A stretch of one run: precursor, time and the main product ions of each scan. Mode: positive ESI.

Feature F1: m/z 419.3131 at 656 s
127.171 433
149.042 208
167.089 28
208.216 28
251.290 19
266.260 57
275.168 999
293.268 436
300.346 20
306.334 18
320.271 27
322.349 22
341.271 28
348.282 20
350.030 32
373.422 47
374.283 32
375.306 68
383.393 30
387.327 40
389.260 23
391.309 97
400.372 26
401.357 241
402.337 76
403.332 19
404.362 34
410.190 24

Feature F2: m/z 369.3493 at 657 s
121.114 143
133.115 149
135.114 620
147.116 559
149.119 382
161.132 822
163.141 234
175.122 478
177.154 141
189.127 577
201.160 261
203.146 580
205.191 206
215.164 491
217.185 296
229.237 391
233.249 748
243.209 999
245.221 227
257.241 755
259.280 777
261.281 147
273.296 615
285.299 172
287.323 744
299.364 135
313.332 255
351.244 247

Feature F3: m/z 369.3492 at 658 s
119.102 145
135.143 641
147.131 578
149.151 363
161.138 838
175.152 478
179.163 172
189.149 619
201.198 241
203.154 552
205.200 179
215.178 487
217.218 204
219.216 328
229.231 389
233.268 690
243.228 999
245.271 217
247.281 254
257.259 703
259.277 666
273.325 535
285.294 148
287.318 706
313.375 327
341.290 165
351.240 462
352.226 202

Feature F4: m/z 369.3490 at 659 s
133.103 162
135.162 537
147.151 578
149.138 294
161.137 781
163.161 174
175.176 446
179.185 136
189.161 435
201.170 178
203.186 508
215.188 446
217.216 241
219.240 290
229.241 376
233.241 665
241.188 119
243.282 999
245.290 200
247.295 257
257.296 678
259.327 722
273.317 462
285.357 150
287.340 668
313.371 257
351.231 345
352.251 195

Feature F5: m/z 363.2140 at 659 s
121.102 107
147.149 40
175.151 32
187.226 37
201.217 35
209.115 46
223.207 59
225.216 56
231.215 31
239.234 55
241.233 79
243.232 35
249.218 75
251.212 71
263.229 45
265.234 33
267.274 269
269.282 125
279.256 83
281.283 145
291.277 168
297.290 210
299.290 57
309.299 606
315.311 72
327.312 999
335.206 45
345.303 565

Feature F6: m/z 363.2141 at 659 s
121.128 100
147.110 39
175.201 38
201.116 34
209.163 41
223.175 52
225.214 56
239.195 44
241.233 74
243.232 35
249.260 91
251.242 82
263.223 48
265.256 34
267.289 279
269.259 152
273.236 36
279.270 81
281.285 152
285.307 52
291.259 179
297.295 177
299.290 65
309.304 603
315.298 79
327.317 999
335.227 40
345.328 572

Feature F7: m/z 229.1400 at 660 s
101.083 26
105.091 17
111.081 68
117.078 19
129.061 334
144.125 18
145.133 19
147.017 435
151.177 16
159.077 36
169.140 33
171.142 18
172.120 20
173.106 37
175.227 15
179.190 13
183.066 69
185.082 21
186.076 16
187.077 80
193.061 123
194.077 24
197.167 73
199.068 15
201.102 89
211.112 999
212.153 48
214.061 49

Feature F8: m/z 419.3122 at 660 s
127.116 401
149.101 190
167.094 21
208.130 38
266.233 40
275.131 999
275.736 31
287.154 16
293.199 428
306.272 21
308.321 21
318.344 20
345.426 17
354.856 21
359.311 22
360.408 20
364.252 18
372.388 18
373.316 32
374.352 43
375.307 50
376.379 33
383.210 30
387.417 33
391.268 93
401.214 288
402.256 72
410.927 20

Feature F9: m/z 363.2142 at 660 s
121.091 115
175.136 34
201.202 33
223.155 59
225.188 54
231.179 33
239.191 44
241.205 91
243.229 41
249.257 78
251.206 82
263.267 48
267.245 272
269.262 156
279.217 83
281.263 140
285.274 52
287.318 35
291.270 177
297.260 226
299.318 60
300.371 42
309.277 664
315.296 73
327.266 999
327.965 44
335.248 39
345.308 620

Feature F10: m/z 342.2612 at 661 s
107.130 13
144.096 25
157.040 25
163.181 199
181.167 291
199.120 28
283.270 999
285.333 17
298.192 12
310.309 45
314.377 11
324.312 36
325.293 15

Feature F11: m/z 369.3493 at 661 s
121.136 120
133.126 130
135.148 491
147.166 572
149.172 328
161.170 778
163.172 183
175.169 401
179.210 117
189.191 426
201.190 184
203.195 487
205.220 183
215.218 429
217.214 211
219.248 278
229.259 344
233.289 703
241.174 110
243.270 999
245.301 172
257.297 581
259.324 672
271.313 121
273.329 411
341.286 107
351.273 269
352.272 146

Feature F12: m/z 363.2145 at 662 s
121.091 107
171.204 33
187.159 42
201.127 35
209.173 42
223.187 49
225.230 50
239.220 40
241.165 77
243.181 34
249.265 82
251.219 87
263.228 57
265.228 41
267.251 321
269.245 148
273.233 40
279.272 93
281.254 157
285.225 61
291.256 185
297.254 216
299.305 62
309.274 648
315.270 66
327.283 999
335.277 43
345.287 573

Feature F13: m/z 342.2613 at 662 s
107.071 13
121.136 17
144.165 21
157.032 29
163.160 160
181.142 234
199.123 32
278.304 11
283.242 999
285.298 17
310.304 43
324.218 35
325.118 13

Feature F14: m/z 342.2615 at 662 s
121.147 18
144.097 20
157.172 17
163.172 135
181.173 224
199.151 34
283.295 999
285.302 15
310.270 40
324.286 33

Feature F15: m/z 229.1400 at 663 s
101.125 29
111.150 64
117.155 18
129.066 359
134.975 18
141.109 34
144.092 20
147.033 432
151.161 24
155.182 20
159.163 19
169.140 32
171.171 19
173.148 41
174.085 15
175.178 12
176.154 20
183.176 45
185.094 18
187.113 134
193.064 104
194.231 36
197.076 80
199.062 21
201.123 56
211.135 999
212.208 92
214.266 45

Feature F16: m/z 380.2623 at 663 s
121.010 27
135.051 24
139.023 69
153.049 52
167.084 183
181.077 92
183.069 12
209.127 214
210.105 999
279.236 148
280.223 201
336.354 26
362.322 21

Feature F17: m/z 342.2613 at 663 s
144.119 25
157.103 22
163.145 114
181.161 217
199.147 23
283.257 999
285.277 10
310.346 36
324.293 32

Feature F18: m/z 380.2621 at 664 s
120.994 26
135.057 23
138.978 64
153.006 48
167.018 171
181.021 103
183.027 14
209.093 214
210.054 999
279.191 134
280.191 211
336.302 26
362.276 26

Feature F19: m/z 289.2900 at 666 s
85.225 14
88.146 260
89.137 30
102.171 20
106.144 999
107.134 99
244.370 17
270.394 232
271.350 98

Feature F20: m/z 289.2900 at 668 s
88.100 377
89.115 33
102.140 187
106.119 999
107.100 103
226.267 31
271.335 493

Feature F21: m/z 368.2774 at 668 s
119.111 83
121.127 36
123.131 89
133.131 154
135.137 25
137.141 34
144.179 57
147.142 112
151.156 39
157.081 121
161.155 61
165.183 106
179.231 19
189.154 999
199.037 12
207.180 452
213.194 12
225.160 24
227.203 19
239.247 32
241.220 18
253.237 24
267.284 18
309.313 203
336.284 20
340.291 13
350.352 44
351.329 35

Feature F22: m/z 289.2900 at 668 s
88.119 153
102.142 88
106.124 344
107.110 19
270.337 999
271.330 141

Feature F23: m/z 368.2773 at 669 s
105.146 25
109.121 66
119.066 75
121.155 44
123.132 122
133.076 152
135.159 21
137.121 41
144.071 47
147.108 107
149.146 29
151.106 32
157.027 128
161.122 61
163.188 73
165.161 109
189.173 999
207.159 441
225.191 25
227.197 18
239.167 30
241.256 23
253.175 26
267.181 18
309.226 199
336.218 31
350.310 34
351.270 29

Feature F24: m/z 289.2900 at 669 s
104.139 723
121.163 284
136.168 427
173.027 437
177.122 285
184.127 892
201.212 983
229.288 500
232.266 592
239.171 367
251.004 565
256.979 999
261.231 310
273.192 432

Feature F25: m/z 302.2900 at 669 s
89.110 13
90.112 24
99.135 12
104.144 128
127.155 18
129.105 18
131.146 47
132.159 389
141.183 36
150.154 33
155.171 51
157.145 16
158.145 26
159.153 37
173.176 130
176.207 20
183.201 212
201.190 999
202.188 353
207.219 37
219.225 38
220.256 30
228.267 78
246.306 176
285.253 752

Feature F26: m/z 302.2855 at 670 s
90.101 27
103.101 36
104.118 126
116.137 19
127.135 16
129.126 27
131.133 61
132.131 407
141.138 38
150.102 36
155.146 53
157.137 20
158.181 37
159.158 22
173.184 106
176.163 28
183.171 210
201.170 999
202.156 361
207.186 21
219.141 30
220.213 50
225.221 18
228.291 93
240.262 18
246.283 181
284.308 21
285.274 418

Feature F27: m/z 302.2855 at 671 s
75.095 11
89.073 13
90.093 35
97.103 11
103.115 73
104.122 205
122.110 13
127.131 17
129.124 24
131.140 129
132.119 593
141.151 47
150.125 51
157.175 20
158.179 80
159.163 31
173.180 152
176.151 66
183.181 226
184.174 20
201.161 999
202.177 418
219.250 34
228.290 93
240.241 14
246.307 168
258.261 14
285.277 244

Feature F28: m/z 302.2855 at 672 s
90.062 41
99.106 19
103.084 104
104.091 275
115.151 37
116.119 19
122.160 19
127.156 20
129.146 25
131.116 177
132.078 775
141.150 39
150.080 76
155.177 56
157.143 18
158.146 135
159.166 36
173.108 154
176.113 83
183.161 238
184.200 21
201.135 999
202.157 414
219.173 48
220.165 54
228.212 101
246.268 199
285.265 192

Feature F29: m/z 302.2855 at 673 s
75.077 13
90.072 32
103.128 109
104.096 304
113.111 12
115.141 30
127.122 22
129.155 21
131.130 236
132.102 935
133.157 11
150.100 83
155.191 37
157.156 20
158.174 125
159.134 39
173.136 127
176.166 102
183.149 203
184.224 21
201.165 999
202.147 469
219.244 45
220.178 50
228.250 94
246.248 166
258.298 20
285.287 168

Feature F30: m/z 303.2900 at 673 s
90.111 32
104.132 364
105.110 38
115.147 25
129.159 20
130.163 16
132.144 999
133.111 116
141.114 30
150.101 80
155.184 36
158.180 162
159.162 48
173.173 97
174.168 24
176.175 113
183.162 150
184.182 60
201.190 715
202.149 475
203.140 69
219.163 26
220.216 39
228.263 66
229.234 17
246.230 112
247.258 40
258.270 22

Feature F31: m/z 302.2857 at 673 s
90.084 41
99.113 15
103.099 136
104.086 330
115.022 35
122.140 25
129.158 29
131.110 261
132.107 980
141.074 46
150.069 66
155.164 46
157.095 17
158.117 153
159.114 42
173.143 120
176.138 95
183.141 243
184.163 16
201.148 999
202.138 470
219.189 27
220.189 37
228.256 89
240.189 16
246.301 174
258.248 19
285.238 141

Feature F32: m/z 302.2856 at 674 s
90.076 34
97.122 15
99.131 21
103.115 120
104.087 339
115.119 33
116.143 30
122.159 22
129.161 25
131.134 250
132.124 961
141.126 37
150.115 82
158.156 148
159.142 43
170.207 35
173.106 121
176.155 103
183.148 222
184.211 26
201.164 999
202.152 495
219.207 32
220.194 56
228.238 86
246.260 169
258.263 30
285.273 151

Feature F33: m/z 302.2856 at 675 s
90.069 40
99.088 20
103.084 126
104.090 322
115.109 35
127.116 23
129.149 30
131.102 219
132.085 906
141.059 31
150.077 86
155.135 49
157.066 19
158.204 136
159.106 32
170.127 29
173.123 127
176.180 90
183.110 244
201.121 999
202.104 463
219.113 33
220.149 42
228.214 117
246.240 155
258.320 28
284.308 59
285.230 173

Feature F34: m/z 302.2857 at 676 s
90.120 49
99.091 14
103.115 123
104.137 304
113.118 12
115.127 31
129.106 29
131.132 262
132.126 961
133.108 14
139.140 11
141.119 39
155.152 49
157.179 21
158.181 174
159.199 31
170.213 32
173.139 151
176.152 111
183.164 216
201.167 999
202.160 473
219.194 39
228.288 98
246.292 176
258.262 27
285.290 179

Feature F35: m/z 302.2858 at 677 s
99.105 15
103.107 122
104.121 271
111.141 14
116.110 32
122.159 22
129.104 24
131.148 241
132.118 902
141.136 42
150.129 80
155.140 51
157.050 23
158.182 146
173.145 127
176.187 112
183.191 203
201.179 999
202.150 443
219.147 33
220.188 43
228.213 71
246.288 173
258.301 23
285.286 111

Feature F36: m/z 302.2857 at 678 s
75.084 14
89.089 19
99.103 22
103.106 135
104.116 368
115.125 36
116.099 33
127.156 19
129.111 34
131.119 295
132.117 969
141.143 48
150.102 93
155.117 46
157.080 18
158.177 158
173.147 120
176.171 124
183.130 206
184.202 20
201.163 999
202.145 481
219.192 33
220.189 49
228.263 94
246.296 182
258.294 37
285.345 89

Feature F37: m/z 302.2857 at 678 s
75.030 18
101.117 13
103.125 145
104.092 329
111.095 12
122.165 12
127.119 18
129.075 19
131.103 264
132.106 999
141.141 34
150.113 76
155.147 46
157.103 24
158.158 160
159.166 30
173.152 121
176.110 124
183.137 225
184.149 15
201.137 978
202.169 424
214.218 14
220.205 44
228.253 105
246.261 154
258.253 32
285.245 69

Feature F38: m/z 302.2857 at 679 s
99.116 13
104.116 297
116.149 26
122.118 27
127.165 20
129.135 19
130.154 16
132.149 999
150.172 71
155.188 36
158.192 174
173.166 115
176.177 140
183.175 186
184.163 11
199.193 10
201.175 810
202.182 352
214.208 14
219.197 30
228.265 85
246.278 127
285.295 37

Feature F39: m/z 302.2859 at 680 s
103.097 137
104.098 364
115.122 37
116.095 32
122.045 24
129.107 28
130.161 23
131.116 259
132.085 999
141.168 28
150.109 84
155.078 43
157.195 17
158.146 185
159.099 36
170.208 30
173.141 116
176.141 114
183.117 176
201.133 840
202.143 403
220.189 38
228.249 84
240.296 21
246.275 128
258.255 45
284.330 91
285.292 51

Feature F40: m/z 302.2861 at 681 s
90.048 30
103.072 153
104.096 363
115.098 29
116.141 31
131.091 305
132.078 999
141.093 27
150.102 84
155.099 56
158.136 186
173.141 121
176.127 113
183.160 220
184.138 31
201.134 903
202.135 444
214.233 33
219.229 27
220.165 57
228.204 81
240.247 31
246.229 182
257.170 25
258.207 52
259.237 26
284.313 169
285.303 85

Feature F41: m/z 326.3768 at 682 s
184.195 48
186.209 999
280.088 16
281.143 13
294.207 17
299.214 11
308.213 24
309.190 13

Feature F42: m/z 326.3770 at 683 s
175.206 103
185.163 123
187.177 574
187.963 92
215.085 296
223.057 107
229.267 302
233.095 435
238.189 86
251.084 524
265.282 108
267.250 106
279.168 150
280.158 999
281.241 656
282.337 288
283.233 440
285.308 119
291.297 140
294.276 737
295.347 205
296.114 102
299.154 300
309.344 557
310.248 173
311.134 309
312.312 141
322.321 117

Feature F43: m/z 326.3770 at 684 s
175.119 67
184.228 999
214.979 175
228.134 67
229.138 108
233.237 175
251.098 446
266.252 105
267.279 131
269.255 83
279.197 111
280.192 556
281.275 454
282.201 348
283.279 307
284.307 66
285.248 72
291.294 120
294.182 854
295.245 164
296.364 77
298.267 196
308.348 776
309.246 615
310.199 127
311.200 250
312.151 128
322.259 120

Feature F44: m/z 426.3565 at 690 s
135.104 80
139.100 54
144.114 54
149.162 86
151.186 32
153.146 55
157.067 140
163.156 97
167.135 82
177.176 85
181.168 85
191.200 68
195.175 82
209.210 76
213.139 48
227.146 123
241.205 187
255.200 250
265.326 577
269.213 332
283.255 385
297.282 335
311.323 286
325.343 91
358.413 32
367.322 999
367.982 39
408.361 37

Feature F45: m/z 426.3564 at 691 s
135.149 69
139.129 46
144.156 38
149.144 80
157.047 126
163.198 91
165.214 25
167.156 70
177.180 72
181.171 85
191.210 63
195.161 78
199.188 25
209.181 54
213.149 55
227.152 119
241.180 152
255.214 262
265.335 537
269.222 292
283.288 392
297.281 314
311.304 276
325.325 106
358.434 46
366.278 29
367.377 999
408.373 36

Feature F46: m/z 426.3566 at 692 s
135.094 68
139.087 43
144.089 45
149.131 81
153.143 62
157.050 114
163.167 85
167.091 80
177.169 93
181.176 75
191.243 59
195.158 81
209.181 51
213.153 39
227.175 91
241.169 155
247.274 324
255.191 230
265.291 502
269.229 291
283.255 367
297.240 306
311.293 270
313.363 45
325.324 81
358.417 49
367.300 999
408.363 60

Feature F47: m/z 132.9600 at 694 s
87.962 13
88.955 999
90.121 27
101.000 384
105.105 141
106.102 10
115.085 11

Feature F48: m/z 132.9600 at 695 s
89.006 999
101.087 357
105.106 161
119.008 24

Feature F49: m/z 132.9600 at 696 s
87.043 63
88.098 23
89.001 999
90.082 35
105.120 151
119.006 19

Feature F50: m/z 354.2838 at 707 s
103.112 999
119.088 13
163.177 19
175.114 848
335.350 12
337.327 203

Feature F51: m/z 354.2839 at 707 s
103.126 999
119.074 16
163.200 17
175.144 858
336.689 44
337.384 202

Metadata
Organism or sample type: Homo sapiens
Acquired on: LTQ Orbitrap Velos (Thermo Scientific)
Sample: material: maternal plasma
Project: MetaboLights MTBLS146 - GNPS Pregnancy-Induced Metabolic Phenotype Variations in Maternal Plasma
